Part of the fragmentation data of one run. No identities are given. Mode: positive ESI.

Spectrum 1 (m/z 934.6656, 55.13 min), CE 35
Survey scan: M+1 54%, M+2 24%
474.9995 397
531.7671 359
609.6555 353
656.3630 759
661.4153 440
679.7817 489
851.7558 999
899.2528 620
916.8962 875
917.7121 546

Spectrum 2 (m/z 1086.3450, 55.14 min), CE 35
341.0654 507
355.0752 999
356.1439 213
370.7948 799
428.8890 724
430.0091 500
503.1150 439
504.0669 260
1036.8516 550
1069.7676 212

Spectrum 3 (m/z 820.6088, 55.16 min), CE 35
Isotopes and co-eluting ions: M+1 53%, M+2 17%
287.3286 30
337.2946 450
361.2628 38
499.3785 30
549.5405 35
622.9410 21
623.5479 156
641.3550 999
785.3931 72
803.3109 23

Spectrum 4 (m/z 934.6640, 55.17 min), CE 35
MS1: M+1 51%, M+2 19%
313.3226 770
391.4108 446
575.6398 999
611.9494 446
654.7213 508
677.4946 660
683.2665 538
732.5125 639
860.0113 513
889.6614 378

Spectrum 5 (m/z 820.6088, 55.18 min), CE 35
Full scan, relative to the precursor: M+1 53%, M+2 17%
337.3228 200
338.1560 195
362.4278 181
490.4493 158
565.2781 144
624.6572 171
642.3591 999
648.6570 112
689.6265 110
761.6713 155

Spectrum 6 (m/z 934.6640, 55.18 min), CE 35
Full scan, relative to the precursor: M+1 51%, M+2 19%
630.6172 314
635.1689 387
639.3421 327
833.4881 391
851.9122 454
865.2686 371
868.8381 553
874.8745 508
890.5221 999
917.5207 329

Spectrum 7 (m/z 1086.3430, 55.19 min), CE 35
324.8201 519
340.9443 633
342.0447 632
354.9998 999
356.1567 931
370.9700 838
429.0159 842
430.0527 987
444.8133 468
1037.1885 713

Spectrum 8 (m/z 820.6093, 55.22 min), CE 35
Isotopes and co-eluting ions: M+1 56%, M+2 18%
287.3357 28
337.2484 472
361.3034 49
499.1745 27
549.4709 40
623.4401 175
641.3536 999
785.3260 105

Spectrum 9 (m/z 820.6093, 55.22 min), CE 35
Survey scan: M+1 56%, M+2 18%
337.4020 249
338.2659 342
441.2471 105
515.6655 147
610.0704 157
624.5567 143
642.2831 999
739.3001 124
742.2062 123
803.4719 164

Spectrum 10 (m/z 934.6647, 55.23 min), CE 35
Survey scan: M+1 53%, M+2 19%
313.1497 479
337.3275 985
575.5817 999
653.7010 484
683.2838 842
709.8189 391
728.5630 590
800.7946 415
867.2297 648
885.6501 648

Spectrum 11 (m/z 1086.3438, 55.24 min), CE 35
327.0961 296
341.0914 676
355.0701 791
369.1589 197
371.1053 367
379.7740 187
428.9693 999
444.9441 447
503.0748 502
1036.8523 307

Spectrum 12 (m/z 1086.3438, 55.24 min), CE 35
355.0593 999
356.2765 534
357.1453 658
370.8782 400
431.2868 506
444.7420 497
504.0720 508
659.0914 371
1034.4600 381
1038.1472 365

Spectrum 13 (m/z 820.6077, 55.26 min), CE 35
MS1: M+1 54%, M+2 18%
287.2571 31
337.2618 453
361.3158 55
499.3222 26
549.4903 24
623.5408 174
641.4014 999
785.3429 97
803.1631 31

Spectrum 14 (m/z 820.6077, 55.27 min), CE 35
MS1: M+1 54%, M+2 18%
337.3981 433
338.4065 363
474.0642 202
641.2504 193
642.5793 999
691.1606 163
761.2567 283
771.3788 257
786.6528 371
804.2308 268

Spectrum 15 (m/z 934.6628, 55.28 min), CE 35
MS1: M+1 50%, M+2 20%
279.2713 999
337.2804 548
639.6271 413
656.4107 399
674.7441 361
677.7014 392
859.6932 366
889.0960 350
915.6155 606
916.6821 851

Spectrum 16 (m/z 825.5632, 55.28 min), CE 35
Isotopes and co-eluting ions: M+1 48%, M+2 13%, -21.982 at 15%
521.3193 999
522.2556 50
545.2511 426

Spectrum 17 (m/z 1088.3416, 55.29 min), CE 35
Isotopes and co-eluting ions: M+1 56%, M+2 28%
355.0464 999
356.2536 529
372.0999 163
417.0773 160
429.0000 179
430.1006 219
430.9615 199
444.9708 347
976.3680 215
1038.3728 674

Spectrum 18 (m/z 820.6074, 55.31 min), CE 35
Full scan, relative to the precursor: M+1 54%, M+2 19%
287.1334 21
337.2397 458
361.2455 38
549.3896 21
623.5631 149
641.3805 999
785.2432 98

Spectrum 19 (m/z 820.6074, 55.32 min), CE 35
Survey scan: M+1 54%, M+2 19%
533.5950 190
565.5159 135
613.6701 177
624.5925 196
641.4350 276
642.6080 999
772.4865 283
786.4310 161
789.2713 241
790.3920 140

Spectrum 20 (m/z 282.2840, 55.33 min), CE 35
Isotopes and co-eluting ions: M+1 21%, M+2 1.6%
128.1481 42
149.1167 82
151.1104 43
163.1234 93
177.2205 68
191.2299 58
198.1887 43
212.2645 52
247.2926 879
265.1788 999

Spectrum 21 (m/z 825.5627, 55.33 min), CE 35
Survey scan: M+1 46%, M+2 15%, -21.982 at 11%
521.3651 999
522.4086 49
545.3244 376

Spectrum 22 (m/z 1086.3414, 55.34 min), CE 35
327.1171 173
341.0544 198
355.0180 999
356.0650 151
371.6940 290
415.0308 142
428.9543 383
429.8559 224
444.9994 255
1037.7766 179

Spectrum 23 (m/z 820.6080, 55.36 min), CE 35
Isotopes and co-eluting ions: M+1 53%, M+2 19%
337.2220 485
361.3350 42
499.1958 28
549.5592 27
623.5284 161
640.8662 82
641.5334 999
784.8174 27
785.5150 50
802.8436 34

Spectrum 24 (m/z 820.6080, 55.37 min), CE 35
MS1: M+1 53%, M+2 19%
338.4081 496
433.5118 178
506.5698 174
550.1396 157
565.0945 158
588.3265 324
610.3550 179
641.4223 406
642.3843 999
786.1212 163

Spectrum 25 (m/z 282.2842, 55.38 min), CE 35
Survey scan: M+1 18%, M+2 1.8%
110.9953 60
149.1205 125
151.1393 51
163.1115 68
177.0912 84
198.2049 62
212.2598 50
226.1373 60
247.3122 975
265.2463 999

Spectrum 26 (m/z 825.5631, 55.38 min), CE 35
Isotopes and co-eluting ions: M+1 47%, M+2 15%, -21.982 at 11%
521.3625 999
522.3825 55
545.3257 379

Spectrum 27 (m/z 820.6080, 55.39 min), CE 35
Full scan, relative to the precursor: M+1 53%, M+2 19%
337.1080 310
338.3610 382
501.2053 363
625.5305 355
643.5184 999
661.1176 290
705.2407 287
755.5180 557
765.2205 326
804.3980 306

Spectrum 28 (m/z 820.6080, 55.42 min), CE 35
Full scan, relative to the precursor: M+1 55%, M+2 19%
337.2921 461
361.2672 51
499.3745 21
623.4903 166
641.3583 999
785.2744 100
802.7646 32

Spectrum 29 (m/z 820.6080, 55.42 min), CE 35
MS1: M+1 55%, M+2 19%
337.3394 368
338.3873 106
549.1626 158
610.1389 137
616.4899 132
641.4492 146
642.4024 999
772.5212 103
786.5504 120
801.0729 114

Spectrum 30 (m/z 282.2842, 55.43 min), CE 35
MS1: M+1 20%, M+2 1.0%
135.1544 58
149.1600 85
163.1540 78
177.1790 49
184.2066 55
191.1462 62
198.2282 54
212.2030 57
247.2659 864
265.1796 999

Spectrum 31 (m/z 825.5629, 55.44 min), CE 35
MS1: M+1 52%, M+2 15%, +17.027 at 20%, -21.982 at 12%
521.3124 999
522.4353 29
545.3015 394
546.1328 33

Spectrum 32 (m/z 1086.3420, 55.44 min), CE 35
325.2013 244
340.9904 440
355.1199 800
356.3384 177
370.8791 166
428.9148 999
444.8761 283
503.0460 314
999.4851 304
1037.4148 559

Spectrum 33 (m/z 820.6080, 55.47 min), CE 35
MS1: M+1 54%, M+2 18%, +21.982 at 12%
287.2898 27
337.3480 451
361.2891 42
499.3280 24
549.5292 34
623.4400 162
641.3958 999
785.2062 80
803.1739 37

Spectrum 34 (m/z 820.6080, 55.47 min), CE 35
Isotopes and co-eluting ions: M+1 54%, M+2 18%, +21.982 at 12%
336.9057 382
564.9281 309
610.0925 437
642.0244 727
642.6954 999
726.1979 314
750.4670 311
771.5002 334
802.7070 411
803.4149 410

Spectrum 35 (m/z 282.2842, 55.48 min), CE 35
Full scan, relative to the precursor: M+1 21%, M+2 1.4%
109.0262 45
114.1380 43
135.1608 64
149.1347 76
177.2247 56
184.2039 40
198.2245 49
212.2142 42
247.3019 794
265.2130 999

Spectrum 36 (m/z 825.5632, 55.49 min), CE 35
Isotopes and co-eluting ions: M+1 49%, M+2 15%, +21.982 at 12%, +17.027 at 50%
521.3280 999
522.2303 63
545.2686 500
546.3557 22

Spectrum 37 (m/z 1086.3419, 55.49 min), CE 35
324.9780 276
341.2250 649
355.0435 897
370.9989 388
428.8976 999
444.8497 369
502.8637 321
705.6077 177
1036.3026 552
1067.3132 169

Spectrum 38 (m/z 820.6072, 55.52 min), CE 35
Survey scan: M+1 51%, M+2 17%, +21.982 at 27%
287.2417 30
337.2733 384
339.2806 23
361.2866 51
549.5073 27
623.4310 155
641.3670 999
785.2724 91
803.2408 33

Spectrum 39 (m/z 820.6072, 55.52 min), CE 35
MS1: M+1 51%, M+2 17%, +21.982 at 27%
337.2965 437
517.4500 239
545.3315 344
610.1932 309
623.6793 240
641.5400 256
642.4792 999
757.5146 471
786.3937 320
803.6966 394

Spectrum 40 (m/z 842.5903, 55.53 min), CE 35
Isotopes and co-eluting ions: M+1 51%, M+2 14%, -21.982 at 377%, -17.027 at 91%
267.2891 546
361.2403 654
523.4113 999
645.5777 618
663.6037 802
668.5644 905
768.8419 649
773.2412 554
783.5668 618
811.2399 734

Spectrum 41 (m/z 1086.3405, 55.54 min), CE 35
324.9364 539
326.0893 496
341.1591 748
354.9305 912
356.1884 375
428.9001 726
429.9979 622
444.7440 605
737.3538 299
1036.9752 999

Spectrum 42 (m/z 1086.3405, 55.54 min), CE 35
325.0674 183
341.0695 345
355.1132 999
371.1121 433
429.2383 397
444.7598 412
502.7855 335
687.7359 152
1035.9136 195
1036.6781 221

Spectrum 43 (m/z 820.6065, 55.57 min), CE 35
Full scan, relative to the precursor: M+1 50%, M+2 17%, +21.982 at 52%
287.2651 25
337.3104 443
361.3080 37
499.2106 22
549.4978 22
623.4279 182
641.4175 999
785.2776 108
803.2551 25

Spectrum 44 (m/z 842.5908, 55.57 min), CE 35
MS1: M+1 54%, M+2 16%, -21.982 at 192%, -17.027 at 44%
365.4135 354
511.6774 416
586.3030 343
597.6330 535
647.5704 599
670.7222 435
725.0165 371
783.5322 340
807.2291 999
824.3847 864

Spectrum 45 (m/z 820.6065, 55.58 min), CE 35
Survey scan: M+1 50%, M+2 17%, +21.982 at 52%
291.7282 185
338.2840 199
367.3853 240
517.5500 349
609.5728 193
641.5411 336
642.4068 999
753.3248 214
771.7328 354
803.2523 558

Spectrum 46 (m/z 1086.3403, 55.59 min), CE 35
324.7911 437
341.2037 429
354.9324 931
356.0807 689
370.8893 999
428.9989 679
429.9908 693
445.2078 466
767.3098 344
1037.6658 375

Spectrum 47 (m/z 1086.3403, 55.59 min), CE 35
328.1313 287
341.1750 709
355.1847 275
357.0179 378
428.7764 296
446.8654 604
944.6809 295
1037.5640 999
1038.6077 492
1054.7965 345

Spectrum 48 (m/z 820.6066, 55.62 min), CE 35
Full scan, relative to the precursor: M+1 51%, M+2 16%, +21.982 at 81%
287.2484 31
337.2639 396
361.3580 48
499.3898 21
549.5530 28
623.3879 178
641.4448 999
785.2930 98
803.1049 33

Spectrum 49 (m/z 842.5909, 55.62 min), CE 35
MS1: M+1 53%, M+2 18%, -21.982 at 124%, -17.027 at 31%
361.2743 448
523.2834 203
546.9508 285
663.3156 999
669.2901 285
753.0779 242
771.3746 283
807.1706 273
823.6541 381
824.8597 228

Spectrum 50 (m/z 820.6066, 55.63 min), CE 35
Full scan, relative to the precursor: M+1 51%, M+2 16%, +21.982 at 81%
287.1776 318
337.1990 400
505.3307 485
517.1585 999
545.3881 575
549.8832 456
565.3680 440
628.5448 318
641.9366 556
642.6188 470

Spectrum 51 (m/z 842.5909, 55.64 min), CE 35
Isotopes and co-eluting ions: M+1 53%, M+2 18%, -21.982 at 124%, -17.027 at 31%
357.7205 885
361.3254 999
625.4445 804
629.7099 686
663.7730 959
664.4618 589
733.2725 543
783.5298 625
793.6336 509
825.6134 981

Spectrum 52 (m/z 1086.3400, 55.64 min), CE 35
340.9000 232
355.0701 498
356.1381 599
370.8403 297
429.0208 999
445.0021 739
446.0891 335
503.5940 192
1036.4846 533
1037.4633 480

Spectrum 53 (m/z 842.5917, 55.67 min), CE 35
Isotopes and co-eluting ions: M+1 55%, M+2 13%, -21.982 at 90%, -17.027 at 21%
267.1373 60
269.2479 52
285.3040 71
359.1689 439
361.3096 439
363.2285 64
645.4931 105
662.8440 71
663.4554 999
807.1046 181

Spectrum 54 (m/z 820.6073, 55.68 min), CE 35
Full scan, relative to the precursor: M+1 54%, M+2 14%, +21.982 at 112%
545.0661 181
623.1912 205
641.4992 999
715.4435 169
771.4083 194
785.4319 591
789.0173 213
791.9348 214
802.1819 310
803.2219 243

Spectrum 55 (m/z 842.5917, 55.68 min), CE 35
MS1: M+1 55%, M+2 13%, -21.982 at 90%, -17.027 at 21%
362.2584 999
373.1873 458
631.3773 592
648.1733 749
664.7093 528
684.3555 500
769.6442 450
783.8997 897
799.7894 970
826.0434 838

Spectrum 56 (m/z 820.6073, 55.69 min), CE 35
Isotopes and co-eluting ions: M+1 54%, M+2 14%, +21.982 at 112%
372.3344 215
523.2719 180
575.5036 144
624.4820 163
642.3973 999
679.3608 356
753.4679 204
763.4937 147
791.5235 153
803.3749 354

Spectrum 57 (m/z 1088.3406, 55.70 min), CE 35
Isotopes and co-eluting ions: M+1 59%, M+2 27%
341.1374 272
355.0043 999
356.1263 402
371.2219 564
428.9884 424
430.0420 702
430.9043 239
444.9966 349
446.7667 293
1038.2059 263

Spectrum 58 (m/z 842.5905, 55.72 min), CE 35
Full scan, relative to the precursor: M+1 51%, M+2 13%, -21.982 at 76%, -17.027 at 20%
285.2674 56
359.2921 401
361.2819 360
363.2821 58
571.5308 90
645.3787 87
663.3935 999
806.6180 62
807.3978 116
824.8315 55

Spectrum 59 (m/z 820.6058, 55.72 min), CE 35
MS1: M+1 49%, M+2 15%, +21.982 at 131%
269.2173 274
367.2006 405
401.2272 228
545.4102 364
563.3297 299
623.3001 427
641.3840 999
771.4041 312
785.1058 630
802.3728 265

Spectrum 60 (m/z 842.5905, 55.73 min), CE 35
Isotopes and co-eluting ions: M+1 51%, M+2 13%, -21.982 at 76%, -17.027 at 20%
377.2635 440
459.4069 614
561.4426 444
572.3580 468
635.9208 429
664.5977 989
697.2403 566
808.1299 610
823.8367 762
825.6017 999

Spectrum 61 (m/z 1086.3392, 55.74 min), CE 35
325.1314 254
341.2496 239
355.2492 999
370.8804 301
429.1537 528
430.0338 245
502.8352 392
999.0448 117
1037.5210 489
1041.0793 143

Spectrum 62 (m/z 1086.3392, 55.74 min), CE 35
339.9833 296
341.0504 759
355.0726 999
356.9001 288
371.2061 527
429.1064 576
430.9178 529
504.9355 303
1037.8955 839
1038.9137 354

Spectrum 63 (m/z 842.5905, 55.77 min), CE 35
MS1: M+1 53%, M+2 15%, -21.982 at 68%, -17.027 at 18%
269.2704 65
359.2296 423
361.2407 405
553.4943 72
571.4975 60
645.4692 107
663.4018 999
806.7247 88
807.4579 147
825.0455 76

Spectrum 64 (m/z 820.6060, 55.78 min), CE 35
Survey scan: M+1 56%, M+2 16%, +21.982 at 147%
337.2278 521
564.6016 387
609.2539 363
641.4612 999
661.4953 340
695.4270 253
709.3597 250
753.8527 258
785.5855 592
802.7836 768

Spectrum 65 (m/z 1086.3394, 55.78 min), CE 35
324.9887 789
339.2300 298
370.8473 999
415.1989 346
429.0459 539
444.8923 819
807.9042 362
876.3687 362
1025.7034 369
1035.7943 400

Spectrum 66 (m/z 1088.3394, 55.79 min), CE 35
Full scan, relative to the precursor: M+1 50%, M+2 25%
325.1231 459
327.2606 502
341.2338 595
355.0788 731
356.0374 323
428.8595 655
431.2462 762
444.9636 640
1037.8489 999
1038.6166 914

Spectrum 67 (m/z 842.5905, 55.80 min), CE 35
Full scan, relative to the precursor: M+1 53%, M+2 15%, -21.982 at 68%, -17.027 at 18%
359.3508 349
453.2995 420
520.5927 379
561.2543 809
586.2871 417
587.2847 684
662.3710 501
779.6694 428
811.4111 757
825.3421 999

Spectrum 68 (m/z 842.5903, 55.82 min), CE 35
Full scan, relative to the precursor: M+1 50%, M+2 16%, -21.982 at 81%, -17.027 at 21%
359.2489 345
361.3198 403
535.5184 54
645.5609 119
663.3958 999
805.1790 55
806.4658 71
807.2625 93
823.8459 67
824.8762 113

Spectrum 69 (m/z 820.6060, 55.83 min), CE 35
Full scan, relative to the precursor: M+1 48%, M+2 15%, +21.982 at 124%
259.0504 599
517.1050 526
531.4170 410
611.1851 405
623.5219 387
641.4487 999
707.7043 390
761.1072 389
774.6423 639
802.3187 807

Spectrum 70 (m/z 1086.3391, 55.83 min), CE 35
325.0991 189
341.1171 400
355.1805 767
370.8530 294
371.9120 207
428.9449 538
429.8170 186
503.5003 207
1036.7048 358
1037.5857 999

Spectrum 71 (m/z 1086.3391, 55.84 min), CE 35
341.0566 596
342.1623 466
355.1372 285
372.9766 334
429.1704 584
445.0032 999
503.1427 447
504.9546 346
1037.8170 539
1038.5503 814

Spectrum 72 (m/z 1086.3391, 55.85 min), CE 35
325.0591 299
341.2130 529
355.1503 999
370.8457 270
429.0087 817
444.8664 495
643.0952 198
954.0892 173
959.4191 308
1036.6428 385

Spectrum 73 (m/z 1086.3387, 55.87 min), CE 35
324.9608 236
340.9820 374
355.0770 999
356.1300 121
371.0060 381
428.9120 765
429.9744 211
444.8200 507
502.9184 427
503.9662 115

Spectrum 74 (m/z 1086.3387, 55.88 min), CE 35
325.0840 429
327.0187 221
341.0806 271
355.0449 999
371.0552 178
428.8417 758
444.9194 673
876.5497 95
1036.3019 292
1048.4469 117

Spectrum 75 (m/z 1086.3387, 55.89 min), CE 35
326.9417 387
340.9011 327
355.0898 999
356.3593 254
370.9268 488
429.1458 773
430.0997 176
444.9058 546
1037.2618 355
1038.8478 439

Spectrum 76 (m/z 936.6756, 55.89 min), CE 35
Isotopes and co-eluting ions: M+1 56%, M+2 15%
495.3777 156
603.7112 218
627.4415 258
657.4533 838
679.4715 160
683.4518 999
775.5463 278
851.3095 209
904.2313 268
918.6503 238

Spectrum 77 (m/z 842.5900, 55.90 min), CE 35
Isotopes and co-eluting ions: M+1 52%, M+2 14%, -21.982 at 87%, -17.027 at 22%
289.2202 400
450.4871 351
505.1517 619
535.6350 368
576.4143 439
663.4849 999
714.5689 460
763.7181 368
775.4351 423
810.7388 528

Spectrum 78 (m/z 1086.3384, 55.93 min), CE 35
325.1315 334
341.0171 434
342.1546 143
354.9206 915
355.9989 197
370.9656 786
428.8807 999
429.9909 239
444.9435 633
502.7170 463

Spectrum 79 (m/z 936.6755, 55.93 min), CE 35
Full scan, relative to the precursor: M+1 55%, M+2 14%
644.5372 153
645.4713 161
657.5029 999
679.7257 138
683.5349 526
807.3998 126
887.2264 202
902.9290 195
917.8829 125
918.8595 278

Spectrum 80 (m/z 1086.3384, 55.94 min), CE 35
341.1360 469
355.0720 999
355.9152 348
370.8157 308
428.9969 292
429.9956 314
444.9776 215
502.8286 584
1037.0979 585
1043.6265 227

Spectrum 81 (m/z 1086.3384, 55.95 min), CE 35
340.9355 999
355.1051 381
428.8870 918
430.9509 481
444.9919 927
446.8225 675
505.1913 337
913.7246 415
1013.5862 415
1037.8988 911

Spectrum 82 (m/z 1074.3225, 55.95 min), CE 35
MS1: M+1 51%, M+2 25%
415.6909 360
549.0215 494
631.3632 582
790.3322 630
810.1824 415
915.7432 460
974.8115 547
976.4666 440
1025.6547 419
1045.8862 999

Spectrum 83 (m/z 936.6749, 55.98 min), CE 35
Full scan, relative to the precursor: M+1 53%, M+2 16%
313.2739 999
338.0761 91
339.2666 838
576.8258 107
577.5359 632
594.0054 186
594.7929 400
595.4667 291
657.3687 302
683.4316 124

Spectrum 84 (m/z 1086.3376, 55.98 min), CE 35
341.2182 333
355.2225 986
370.9771 490
428.8977 999
444.7292 497
445.7298 575
502.9675 740
1020.9136 260
1036.4556 450
1037.2894 390

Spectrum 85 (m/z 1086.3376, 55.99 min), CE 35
324.9949 313
340.8809 199
355.0411 411
356.2340 290
370.9213 146
428.8545 441
447.0049 193
504.8156 167
988.7319 153
1038.5435 999

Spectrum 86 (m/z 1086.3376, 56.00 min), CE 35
325.2527 678
339.3100 409
355.1041 949
370.9817 643
428.9061 902
502.6666 706
584.4227 343
670.3036 523
830.1693 348
1036.2947 999

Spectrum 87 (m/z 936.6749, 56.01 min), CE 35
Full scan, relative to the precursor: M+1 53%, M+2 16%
355.2208 29
578.4990 39
608.5744 34
657.4458 999
658.4389 231
681.4327 47
683.4833 484
775.5085 163
776.6157 30
919.0676 29

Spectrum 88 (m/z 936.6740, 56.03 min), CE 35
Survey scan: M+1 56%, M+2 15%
313.2445 999
339.3372 875
576.6904 95
577.5210 578
592.7941 56
594.0523 260
594.7627 294
595.3862 542
657.3482 277
683.4193 164

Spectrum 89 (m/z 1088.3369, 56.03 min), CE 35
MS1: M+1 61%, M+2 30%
327.0672 390
341.0074 531
355.0440 730
356.0654 426
428.8956 322
430.3044 342
445.1440 496
445.9131 389
1000.1378 334
1038.1548 999

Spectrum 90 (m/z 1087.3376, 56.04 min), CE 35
355.0889 999
356.0355 420
429.0907 604
430.0465 231
444.8786 210
502.8411 316
503.8237 165
976.9277 153
1036.6870 664
1037.6995 359

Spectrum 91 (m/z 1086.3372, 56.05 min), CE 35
325.1292 172
341.0164 609
355.0978 999
370.9028 533
428.8894 850
444.8047 503
502.9362 444
1035.7228 190
1036.3879 278
1068.5740 252

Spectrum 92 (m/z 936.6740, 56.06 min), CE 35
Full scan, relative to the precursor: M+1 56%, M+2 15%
365.4413 63
405.2994 52
495.4409 67
521.2225 71
592.3143 62
657.3338 999
658.4376 103
683.3105 521
684.6273 90
775.6237 74

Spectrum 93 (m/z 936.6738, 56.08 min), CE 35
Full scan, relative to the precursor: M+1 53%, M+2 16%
313.2620 999
338.7126 133
339.3857 729
575.4991 64
577.4305 700
593.7023 174
594.3533 148
595.1347 745
657.3315 238
683.4046 119

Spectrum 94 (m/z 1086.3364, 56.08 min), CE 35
325.0983 310
341.0977 355
354.9725 870
355.9403 254
370.8632 573
428.8106 999
430.0388 255
445.9278 351
502.9322 415
1036.5573 418

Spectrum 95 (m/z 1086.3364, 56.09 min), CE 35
341.1335 620
355.2952 854
356.0330 376
372.3430 303
429.0093 519
430.0375 395
445.3291 286
446.1530 304
1037.4404 399
1038.5037 999

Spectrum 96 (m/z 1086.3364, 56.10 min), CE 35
325.1398 972
340.8606 340
355.1340 529
371.0699 394
428.8638 684
445.0131 999
502.8631 569
647.3315 317
1036.5537 760
1067.5333 337

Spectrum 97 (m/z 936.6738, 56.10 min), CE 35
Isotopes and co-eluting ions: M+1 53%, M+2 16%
313.3833 74
495.4857 53
496.2640 37
588.6876 37
657.3132 999
658.2344 131
683.4149 401
775.5114 55
887.7442 55
919.3259 66

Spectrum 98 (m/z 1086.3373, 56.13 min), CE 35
355.0075 850
355.8631 197
370.7279 410
371.9525 232
414.9530 316
428.8938 999
429.9826 221
445.0037 506
503.0150 266
1037.9287 421

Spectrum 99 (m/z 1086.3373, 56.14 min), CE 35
325.0586 188
341.0978 324
355.1589 999
428.9587 599
444.9495 495
502.5670 315
747.4479 184
1020.6990 187
1025.5901 213
1036.4373 634

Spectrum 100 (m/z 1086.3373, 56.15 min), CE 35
340.7966 551
355.0488 999
356.0606 408
370.9201 744
428.8062 632
430.0734 904
504.7742 401
520.5819 381
994.7828 406
1038.2510 894

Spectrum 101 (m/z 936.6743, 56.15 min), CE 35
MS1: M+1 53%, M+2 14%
495.4850 70
521.3552 42
657.2881 999
658.3589 103
683.3876 363
684.5071 34
724.8146 34
775.6542 100
867.4829 40
919.3557 47

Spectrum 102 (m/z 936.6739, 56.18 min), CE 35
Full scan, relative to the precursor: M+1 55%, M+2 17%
313.2494 999
339.2235 834
577.4330 634
593.4327 132
594.5624 485
595.3733 444
657.3848 207
683.2886 78
739.3120 57
755.4521 42

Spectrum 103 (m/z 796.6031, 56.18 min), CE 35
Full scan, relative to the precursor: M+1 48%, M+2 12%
361.3982 641
376.1116 385
453.2050 337
463.2408 315
511.3431 355
617.4580 999
729.2042 673
746.8380 367
753.1657 316
778.9193 789

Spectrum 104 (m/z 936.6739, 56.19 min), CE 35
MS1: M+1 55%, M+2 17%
657.2839 999
658.4689 203
681.1833 42
683.3655 296
684.4315 84
703.2531 51
775.6457 94
804.7750 50
813.9462 44
919.7981 57

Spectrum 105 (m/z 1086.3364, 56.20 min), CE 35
341.0332 255
355.1646 999
355.9639 300
372.0219 255
428.9879 696
429.8069 246
577.6235 176
775.3382 161
1018.9573 174
1037.8965 216

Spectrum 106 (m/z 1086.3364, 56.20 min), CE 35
324.9536 295
327.0329 261
340.9726 551
355.1198 999
415.1552 278
428.9323 798
444.5420 458
487.5479 255
503.0457 355
1036.4800 925

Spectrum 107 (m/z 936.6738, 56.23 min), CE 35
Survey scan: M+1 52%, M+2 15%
313.2717 999
339.2814 953
577.4766 646
592.5154 59
594.2200 298
594.8408 204
595.4522 392
657.3162 255
683.3701 93
739.2579 82

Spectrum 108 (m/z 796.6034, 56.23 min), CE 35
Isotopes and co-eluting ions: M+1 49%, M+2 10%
351.3008 681
493.0805 520
540.8089 521
545.7437 540
617.3599 999
637.4777 657
667.7886 637
679.7250 521
699.8004 549
779.0096 790

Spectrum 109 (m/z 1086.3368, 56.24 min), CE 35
341.1320 480
354.9905 794
355.9921 624
429.1862 999
430.1836 435
444.7886 544
502.7981 306
503.7537 563
1037.8035 720
1068.5273 334

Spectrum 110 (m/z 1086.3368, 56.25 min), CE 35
327.1275 280
341.0249 567
355.1775 999
356.1019 609
357.0379 351
371.0973 365
429.0993 435
445.0940 535
810.5752 258
1037.8114 843

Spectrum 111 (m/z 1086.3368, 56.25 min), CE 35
341.0184 252
355.1624 999
371.0062 265
429.0462 539
445.1571 402
502.8746 125
875.4471 206
1025.9707 124
1036.1664 311
1036.8812 139

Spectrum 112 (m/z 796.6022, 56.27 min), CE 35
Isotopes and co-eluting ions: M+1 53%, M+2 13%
269.2858 70
287.2126 188
313.2755 781
361.3197 111
545.3365 46
599.4633 179
616.7268 109
617.3602 999
761.2098 144
779.2888 40

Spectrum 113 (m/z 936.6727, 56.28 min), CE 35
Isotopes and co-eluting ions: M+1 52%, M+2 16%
339.2661 229
657.5069 999
679.6080 148
680.6397 135
683.3638 515
753.4976 176
827.7054 134
849.7106 137
917.6348 312
918.2704 137

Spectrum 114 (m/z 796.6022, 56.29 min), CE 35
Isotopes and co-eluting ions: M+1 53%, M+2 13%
395.3857 126
455.5159 136
491.3695 169
493.3279 999
494.1671 257
519.3577 134
545.3259 883
565.2526 120
617.9780 126
618.6470 141

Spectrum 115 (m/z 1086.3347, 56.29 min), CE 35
325.1779 508
355.0020 999
356.2200 447
370.8954 419
371.9894 241
429.1437 717
430.1185 354
445.7786 211
835.4194 325
1036.7607 606

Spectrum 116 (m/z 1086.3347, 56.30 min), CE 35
325.1846 241
341.1353 486
355.0591 999
370.9267 463
429.0038 801
445.0157 707
502.9431 438
858.0983 199
1036.1558 397
1067.4281 185

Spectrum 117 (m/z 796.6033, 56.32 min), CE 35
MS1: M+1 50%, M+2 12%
269.1996 51
287.2021 163
313.2698 747
361.2836 132
493.3480 55
545.3010 51
599.4876 152
617.2404 999
761.3486 98
777.7725 26

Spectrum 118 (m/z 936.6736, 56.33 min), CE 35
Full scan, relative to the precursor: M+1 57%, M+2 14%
521.5958 205
575.5383 223
657.4827 999
680.2010 372
681.5286 194
683.4822 700
775.3232 290
798.8290 161
905.7462 164
918.8343 252

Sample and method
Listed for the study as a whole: Physcomitrium patens, blank sample
Mass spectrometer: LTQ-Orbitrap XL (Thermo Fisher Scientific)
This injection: treatment: 18O treatment; organism: Physcomitrium patens; strain: Gransden
Title: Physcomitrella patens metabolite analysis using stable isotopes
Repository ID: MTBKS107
